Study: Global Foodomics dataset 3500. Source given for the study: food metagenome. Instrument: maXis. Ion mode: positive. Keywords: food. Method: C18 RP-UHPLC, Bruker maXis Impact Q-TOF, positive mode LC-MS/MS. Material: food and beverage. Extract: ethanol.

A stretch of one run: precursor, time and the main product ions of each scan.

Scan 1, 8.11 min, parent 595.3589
**abundant [> 50 %]** 595.3585
**low abundance [≤ 15 %]** 109.0214, 319.1900, 559.3831, 560.3821

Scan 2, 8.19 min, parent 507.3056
**abundant [> 50 %]** 507.3059
**low abundance [≤ 15 %]** 89.0602, 337.2066, 419.2536, 471.3272, 472.3356

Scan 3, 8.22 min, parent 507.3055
**abundant [> 50 %]** 507.3066
**low abundance [≤ 15 %]** 223.0924, 375.1713, 383.2809, 453.2185, 471.3288, 505.3415

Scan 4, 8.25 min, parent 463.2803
**abundant [> 50 %]** 463.2795
**low abundance [≤ 15 %]** 427.3029, 428.3097

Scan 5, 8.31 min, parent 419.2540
**abundant [> 50 %]** 419.2539
**low abundance [≤ 15 %]** 383.2766

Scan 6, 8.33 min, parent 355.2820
**abundant [> 50 %]** 355.2817
**low abundance [≤ 15 %]** 61.0111, 91.0551, 97.0514, 99.0640, 113.0776, 148.0888, 230.1420

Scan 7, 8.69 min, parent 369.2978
**abundant [> 50 %]** 369.2975
**low abundance [≤ 15 %]** 239.0862

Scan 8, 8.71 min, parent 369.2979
**abundant [> 50 %]** 369.2980
**low abundance [≤ 15 %]** 124.0871

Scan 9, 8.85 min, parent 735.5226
**abundant [> 50 %]** 184.0733, 735.5240
**low abundance [≤ 15 %]** 86.0945, 125.0015, 185.0759, 191.0301, 306.2790, 307.2794, 732.5504, 733.5556

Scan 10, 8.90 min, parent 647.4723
**abundant [> 50 %]** 184.0732, 647.4702
**low abundance [≤ 15 %]** 86.0949, 124.9997, 146.9822, 185.0757, 439.3802, 461.3644, 462.3636, 585.3522

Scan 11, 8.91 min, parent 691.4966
**abundant [> 50 %]** 691.4987
**less abundant [15–50 %]** 184.0733
**low abundance [≤ 15 %]** 109.1007

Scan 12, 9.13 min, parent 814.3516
**abundant [> 50 %]** 184.0733, 421.2925
**low abundance [≤ 15 %]** 146.9816, 151.0012, 185.0762, 186.0801, 257.0209, 341.3047, 383.3191, 411.3264, 456.2790, 459.2732, 477.2825, 519.3043, 579.3091, 580.3127, 627.5355, 810.5893, 811.6116, 812.6068, 814.3459

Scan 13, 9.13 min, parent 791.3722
**abundant [> 50 %]** 184.0730
**less abundant [15–50 %]** 421.2949
**low abundance [≤ 15 %]** 86.0972, 125.0013, 185.0748, 186.0772, 267.2713, 273.0602, 341.3045, 383.3129, 422.2918, 427.3010, 437.2880, 438.2939, 469.3101, 515.3240, 557.3345, 599.4941, 603.5324, 604.5356, 605.5483, 653.5544, 787.6096

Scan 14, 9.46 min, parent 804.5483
**abundant [> 50 %]** 184.0732
**less abundant [15–50 %]** 146.9821
**low abundance [≤ 15 %]** 86.0971, 125.0008, 185.0764, 423.3128, 433.2318, 599.5004, 601.5190, 602.5355, 603.5190, 621.4819, 622.4860, 623.5017, 624.4997, 625.5101, 626.5192, 745.4786, 746.4833, 747.4938, 748.4904, 749.5021, 801.5169

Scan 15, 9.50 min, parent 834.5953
**abundant [> 50 %]** 236.2372, 492.4768
**less abundant [15–50 %]** 184.0736, 237.2419, 254.2500, 264.2685, 474.4691, 493.4804
**low abundance [≤ 15 %]** 146.9820, 185.0748, 224.2399, 255.2538, 256.2685, 265.2716, 282.2812, 423.3099, 424.3163, 437.2922, 438.2916, 462.4683, 475.4781, 494.4794, 510.4848, 575.5002, 576.5087, 597.4795, 649.5092, 690.6531, 780.5474, 781.5481, 816.5772, 817.5919, 831.5786, 832.5746, 834.6011

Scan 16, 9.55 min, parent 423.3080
**abundant [> 50 %]** 423.3081
**less abundant [15–50 %]** 321.1392, 421.2325
**low abundance [≤ 15 %]** 146.9796, 179.0704, 183.0637, 189.0065, 193.0839, 235.1343, 237.1133, 267.1161, 293.1345, 313.2714

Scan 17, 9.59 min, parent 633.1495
**abundant [> 50 %]** 633.1494
**low abundance [≤ 15 %]** 109.1017, 167.0617, 223.0636, 224.0670, 225.0425, 283.0458, 285.0078, 287.0073, 301.0625, 329.1573, 355.0749, 356.0732, 357.0677, 358.0688, 373.0970, 423.3083, 631.4924

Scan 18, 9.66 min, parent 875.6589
**abundant [> 50 %]** 449.3244
**less abundant [15–50 %]** 450.3268
**low abundance [≤ 15 %]** 184.0724, 210.0837, 283.9947, 305.9797, 451.3264, 806.5600

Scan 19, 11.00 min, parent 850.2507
**abundant [> 50 %]** 355.0702
**less abundant [15–50 %]** 223.0633, 281.0528, 285.0088, 299.0624, 356.0692, 357.0674, 359.0300, 371.1013, 372.1027, 429.0905
**low abundance [≤ 15 %]** 147.0658, 149.0450, 207.0303, 221.0863, 225.0403, 267.0018, 268.9933, 282.0525, 297.0828, 300.0639, 301.0612, 341.0208, 342.0157, 343.0149, 358.0668, 360.0336, 361.0264, 373.0977, 415.0414, 418.9929, 430.0909, 431.0835, 445.1216, 446.1215, 447.1186

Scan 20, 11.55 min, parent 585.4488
**abundant [> 50 %]** 585.4481
**low abundance [≤ 15 %]** 121.0600, 123.0413, 137.0578, 181.0830, 209.0754, 211.0954, 223.0978, 237.1115, 251.1235, 253.1024, 255.1225, 267.1201, 296.1549, 309.1688, 329.1553, 353.1568, 383.2035, 453.2365, 529.3929, 530.3948, 582.3722, 583.2718, 583.3452, 583.4122, 583.4981

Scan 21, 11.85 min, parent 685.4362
**abundant [> 50 %]** 685.4363

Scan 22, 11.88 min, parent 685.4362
**abundant [> 50 %]** 685.4355

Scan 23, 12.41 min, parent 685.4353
**abundant [> 50 %]** 685.4364
**low abundance [≤ 15 %]** 123.0417, 181.0860, 193.0800, 197.0773, 277.1406, 329.1646, 683.3600, 683.4366, 683.6347

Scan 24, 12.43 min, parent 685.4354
**abundant [> 50 %]** 685.4346
**low abundance [≤ 15 %]** 107.9665, 123.0419, 179.0655, 181.0855, 197.0811, 253.1046, 291.1529, 295.1145, 313.1633, 323.1406, 381.1794, 407.1990, 683.3690, 683.4314, 683.6259

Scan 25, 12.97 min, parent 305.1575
**abundant [> 50 %]** 305.1565
**less abundant [15–50 %]** 303.1434
**low abundance [≤ 15 %]** 147.0023, 167.9907, 289.1796

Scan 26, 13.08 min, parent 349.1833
**abundant [> 50 %]** 349.1832
**low abundance [≤ 15 %]** 80.9459, 107.9666, 193.0812, 195.1026, 235.0906, 291.1563, 293.1391, 347.1702

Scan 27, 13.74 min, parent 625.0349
**abundant [> 50 %]** 622.0289
**less abundant [15–50 %]** 623.0314
**low abundance [≤ 15 %]** 331.9547, 393.9710, 413.9776, 415.9728, 455.9874, 475.9931, 477.9901, 540.0061, 541.0085, 558.0164

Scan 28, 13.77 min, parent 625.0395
**abundant [> 50 %]** 622.0287
**less abundant [15–50 %]** 623.0317
**low abundance [≤ 15 %]** 331.9556, 351.9593, 393.9710, 413.9768, 415.9729, 455.9873, 475.9938, 477.9890, 540.0063, 541.0098, 558.0158
